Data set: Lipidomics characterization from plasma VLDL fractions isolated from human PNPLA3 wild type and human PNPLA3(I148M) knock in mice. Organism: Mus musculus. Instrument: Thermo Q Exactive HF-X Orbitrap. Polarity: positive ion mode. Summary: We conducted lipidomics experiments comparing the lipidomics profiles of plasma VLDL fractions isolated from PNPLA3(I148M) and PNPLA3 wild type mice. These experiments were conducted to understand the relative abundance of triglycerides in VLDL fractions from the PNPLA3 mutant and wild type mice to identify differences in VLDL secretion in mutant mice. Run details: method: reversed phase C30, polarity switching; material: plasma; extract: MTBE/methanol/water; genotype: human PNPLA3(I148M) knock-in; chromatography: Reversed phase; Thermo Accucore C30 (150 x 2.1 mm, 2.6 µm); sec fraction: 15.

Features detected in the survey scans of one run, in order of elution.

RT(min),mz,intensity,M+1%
17.79,588.499,2.3e5,-
17.79,751.633,1.4e5,-
17.79,229.105,1.4e5,-
17.81,369.351,2.8e5,-
17.81,325.162,2.5e5,-
17.81,496.385,1.6e5,-
17.81,321.264,1.1e5,-
17.82,267.157,1.7e5,-
17.82,294.939,1.6e5,-
17.82,562.576,1.2e5,-
17.82,341.230,1.1e5,-
17.83,1071.939,1.2e5,-
17.83,392.288,1.2e5,-
17.85,244.140,1.8e5,-
17.85,564.536,1.7e5,-
17.85,679.635,1.4e5,-
17.85,293.209,1.3e5,-
17.86,208.039,1.3e5,-
17.86,432.238,1.1e5,-
17.86,343.246,1.1e5,-
17.86,216.146,1.1e5,-
17.89,309.167,1.3e5,-
17.89,541.451,1.2e5,-
17.89,790.589,1.1e5,-
17.89,210.170,1.0e5,-
17.91,255.145,1.9e5,-
17.91,325.198,1.8e5,-
17.91,215.175,1.4e5,-
17.91,405.125,1.2e5,-
17.91,732.548,1.2e5,-
17.91,224.945,1.2e5,-
17.91,228.117,1.0e5,-
17.91,329.157,9.4e4,-
17.92,1055.945,3.7e5,96
17.92,209.165,1.6e5,-
17.92,245.136,1.4e5,-
17.92,360.324,1.3e5,-
17.92,337.161,1.2e5,-
17.92,353.230,1.1e5,-
17.92,667.663,1.1e5,-
17.92,321.264,1.1e5,-
17.92,723.515,1.1e5,-
17.92,217.120,1.1e5,-
17.92,265.177,1.0e5,-
17.92,757.694,1.0e5,-
17.92,275.146,1.0e5,-
17.94,1026.931,1.8e5,-
17.94,1011.919,1.6e5,-
17.94,233.154,1.4e5,-
17.94,716.552,1.3e5,-
17.94,230.175,1.3e5,-
17.94,267.144,1.0e5,-
17.95,337.138,1.4e5,-
17.95,286.238,1.2e5,-
17.95,748.522,1.1e5,-
17.97,744.593,1.6e5,-
17.97,703.540,1.4e5,-
17.97,240.190,1.4e5,-
17.97,263.187,1.3e5,-
17.97,327.202,1.1e5,-
17.97,248.187,1.0e5,-
17.98,228.146,1.3e5,-
17.98,258.156,1.3e5,-
17.98,289.116,1.3e5,-
17.98,240.153,1.3e5,-
17.98,224.159,1.0e5,-
18.00,987.846,1.3e5,-
18.00,366.139,1.2e5,-
18.00,353.193,1.1e5,-
18.00,407.335,1.1e5,-
18.01,295.224,1.6e5,-
18.01,207.149,1.6e5,-
18.01,323.183,1.4e5,-
18.01,302.234,1.2e5,-
18.01,321.203,1.1e5,-
18.03,204.124,1.4e5,-
18.04,335.219,1.5e5,-
18.04,251.223,1.1e5,-
18.04,321.240,9.6e4,-
18.05,219.145,2.6e5,-
18.05,503.494,1.8e5,-
18.05,220.935,1.3e5,-
18.05,541.451,1.3e5,-
18.05,272.186,1.3e5,-
18.05,281.160,1.1e5,-
18.07,437.193,1.7e5,-
18.07,243.019,1.4e5,-
18.07,562.576,1.2e5,-
18.07,261.242,1.1e5,-
18.07,740.701,1.0e5,-
18.08,679.635,1.4e5,-
18.08,340.332,1.3e5,-
18.08,606.602,1.3e5,-
18.08,364.306,1.2e5,-
18.08,747.523,1.1e5,-
18.08,245.161,1.0e5,-
18.10,215.175,2.0e5,-
18.10,408.332,1.9e5,-
18.10,378.321,1.5e5,-
18.10,265.132,1.4e5,-
